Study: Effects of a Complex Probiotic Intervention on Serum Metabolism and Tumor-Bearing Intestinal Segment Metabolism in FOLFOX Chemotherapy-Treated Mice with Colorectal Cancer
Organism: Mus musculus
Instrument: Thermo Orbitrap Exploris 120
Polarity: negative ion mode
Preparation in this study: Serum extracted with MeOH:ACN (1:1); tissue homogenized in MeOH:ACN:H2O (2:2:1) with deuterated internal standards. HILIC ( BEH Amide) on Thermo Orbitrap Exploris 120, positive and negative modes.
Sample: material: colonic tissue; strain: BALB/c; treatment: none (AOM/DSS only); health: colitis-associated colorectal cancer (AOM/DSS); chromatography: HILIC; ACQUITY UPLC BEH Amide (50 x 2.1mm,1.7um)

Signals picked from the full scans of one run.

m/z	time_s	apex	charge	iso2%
227.201	23	2.3e7	1	-
127.998	23	1.1e7	-	-
476.276	23	1.0e7	1	-
470.274	23	6.5e6	1	-
188.019	23	6.0e6	-	-
444.258	23	3.4e6	1	-
399.273	23	2.5e6	-	-
116.035	23	2.4e6	-	-
88.004	23	2.4e6	-	-
421.257	23	2.3e6	-	-
373.258	23	2.2e6	-	-
532.253	23	2.2e6	-	-
225.185	23	1.9e6	-	-
112.954	23	1.7e6	-	-
472.290	23	1.6e6	-	-
145.014	23	1.6e6	-	-
790.503	23	1.6e6	1	-
379.250	23	1.5e6	-	-
320.230	23	1.9e7	-	-
508.253	23	8.8e6	1	-
323.123	23	4.8e6	2	-
199.169	23	4.3e6	-	-
316.134	23	3.3e6	2	-
397.258	23	2.2e6	-	-
177.040	23	1.5e6	-	-
190.050	23	1.4e6	-	-
358.240	23	1.2e6	-	-
254.071	23	1.2e6	-	-
773.530	24	1.0e7	1	27
769.499	24	7.0e6	1	-
745.499	24	6.9e6	1	-
771.514	24	4.7e6	-	-
506.212	24	3.8e6	1	-
783.515	24	3.2e6	1	16
797.530	24	3.1e6	-	-
171.138	24	3.0e6	-	-
807.514	24	2.8e6	1	26
883.530	24	2.4e6	1	-
163.039	24	2.0e6	-	-
793.497	24	1.8e6	-	-
307.226	24	1.7e6	-	-
309.206	24	1.6e6	-	-
124.971	24	1.5e6	-	-
382.221	24	1.4e6	-	-
248.055	24	1.3e6	-	-
254.053	24	1.3e6	-	-
484.254	24	1.2e6	-	-
157.123	25	5.6e7	1	-
295.226	25	5.4e7	1	2
293.174	25	4.3e7	1	-
747.515	25	2.9e7	1	12
407.255	25	2.8e7	1	-
297.242	25	1.5e7	1	-
299.258	25	8.4e6	1	-
356.170	25	5.0e6	1	-
236.104	25	4.8e6	-	-
433.270	25	4.3e6	-	-
221.154	25	3.4e6	-	-
281.211	25	3.4e6	-	-
363.251	25	2.7e6	-	-
446.191	25	2.2e6	-	-
761.530	25	2.2e6	-	-
309.169	25	2.1e6	-	-
324.131	25	2.0e6	2	-
476.202	25	1.7e6	-	-
279.195	25	2.0e7	1	-
335.221	25	8.4e6	1	-
359.221	25	5.0e6	1	-
361.235	25	2.1e6	-	-
337.236	25	1.9e6	1	-
269.211	25	1.8e6	1	-
477.247	25	1.4e6	-	-
268.030	26	1.6e7	1	-
158.201	26	7.3e6	1	-
173.008	26	7.0e6	-	-
205.034	26	6.1e6	-	-
236.004	26	5.2e6	-	-
129.055	26	4.4e6	1	-
241.011	26	3.4e6	-	-
143.107	26	3.2e6	-	-
99.008	26	2.9e6	-	-
112.988	26	2.0e6	-	-
142.998	26	1.6e6	-	-
239.164	26	1.3e6	-	-
311.221	27	7.8e6	1	-
129.019	27	2.2e6	-	-
229.057	27	2.1e6	-	-
435.286	27	1.1e7	1	-
80.916	27	5.7e6	-	-
78.919	27	5.2e6	-	-
340.117	27	2.3e6	-	-
437.303	27	2.0e6	1	-
284.960	27	1.9e6	-	-
286.958	27	1.8e6	-	-
277.121	27	1.6e6	-	-
233.029	27	1.5e6	-	-
121.040	27	1.3e6	-	-
409.271	28	1.1e7	1	4
140.986	28	5.4e6	-	-
297.133	28	6.0e6	1	-
146.965	28	4.7e6	-	-
357.154	28	3.1e6	1	-
141.016	29	5.6e6	-	-
254.014	29	1.2e6	-	-
351.216	30	6.2e6	1	-
414.211	30	5.5e6	1	-
333.206	30	1.6e6	1	-
379.013	31	4.7e7	1	3
189.003	31	4.1e7	1	1
122.975	31	3.2e7	-	-
161.008	31	1.3e7	1	1
71.014	31	1.0e7	1	-
312.986	31	8.6e6	1	4
400.995	31	6.1e6	1	-
329.011	31	5.0e6	1	-
628.962	31	4.8e6	1	13
288.928	31	4.3e6	1	-
612.988	31	4.1e6	1	-
606.980	31	3.5e6	-	-
666.287	31	2.9e6	-	-
416.969	31	2.7e6	-	-
344.985	31	2.4e6	-	-
257.027	31	2.0e6	-	-
210.985	31	1.7e6	-	-
840.955	31	1.7e6	-	-
644.936	31	1.6e6	-	-
118.022	31	1.3e6	1	-
591.007	31	1.3e6	-	-
856.928	31	1.2e6	-	-
196.010	32	1.1e7	1	-
199.022	32	2.2e6	-	-
201.996	32	1.2e6	-	-
89.024	33	3.0e7	1	-
115.076	33	2.5e6	-	-
248.079	33	2.1e6	2	-
111.019	34	1.1e8	1	-
892.605	35	5.6e6	1	-
824.578	35	3.7e6	1	-
852.609	35	3.0e6	1	-
115.040	35	2.1e6	1	-
871.577	35	2.0e6	1	16
353.232	35	1.9e6	1	-
850.594	35	1.8e6	1	-
890.589	35	1.7e6	1	-
848.578	35	1.5e6	1	-
868.603	35	1.8e7	1	17
772.525	35	1.7e7	1	-
774.540	35	1.1e7	1	-
866.588	35	5.5e6	1	-
770.510	35	4.1e6	1	-
896.635	35	1.5e6	1	-
523.244	35	1.2e6	1	-
746.509	36	3.1e7	1	-
748.525	36	2.7e7	1	-
840.572	36	2.5e7	1	-
750.540	36	1.7e7	1	15
864.572	36	6.6e6	1	-
776.555	36	4.2e6	1	-
241.082	36	2.5e6	1	-
479.276	36	2.3e6	1	-
778.571	36	1.9e6	1	18
843.547	36	1.9e6	1	28
149.060	36	1.7e6	-	-
82.946	36	1.5e6	-	-
736.525	36	1.4e6	1	-
826.594	36	1.3e6	1	-
722.509	37	2.9e7	1	16
790.535	37	6.9e6	1	-
788.519	37	4.5e6	1	-
786.504	37	1.8e6	1	-
80.279	37	1.4e6	-	-
766.536	37	1.5e7	1	12
762.504	37	8.9e6	1	-
844.603	37	7.2e6	1	-
764.519	37	6.8e6	1	-
555.270	37	5.0e6	1	-
531.270	37	1.8e6	1	-
804.609	37	1.5e6	1	-
726.541	37	1.3e6	1	-
794.568	37	1.2e6	-	-
816.572	38	2.2e7	1	-
818.588	38	1.5e7	1	11
738.505	38	5.9e6	1	-
512.266	38	1.9e6	1	-
700.526	38	1.9e6	1	-
171.102	39	3.7e6	1	-
790.560	39	3.5e6	1	-
509.286	39	3.3e6	1	-
740.519	39	2.7e6	1	-
742.536	39	2.5e6	1	-
329.232	39	1.4e6	1	-
351.216	40	9.0e6	1	-
414.211	40	5.5e6	1	-
792.574	40	3.9e6	1	-
121.029	40	3.3e6	1	-
507.271	40	1.4e6	1	-
819.548	40	2.1e6	1	-
714.505	40	1.9e6	1	-
821.561	40	1.5e6	-	-
131.071	41	2.4e6	-	-
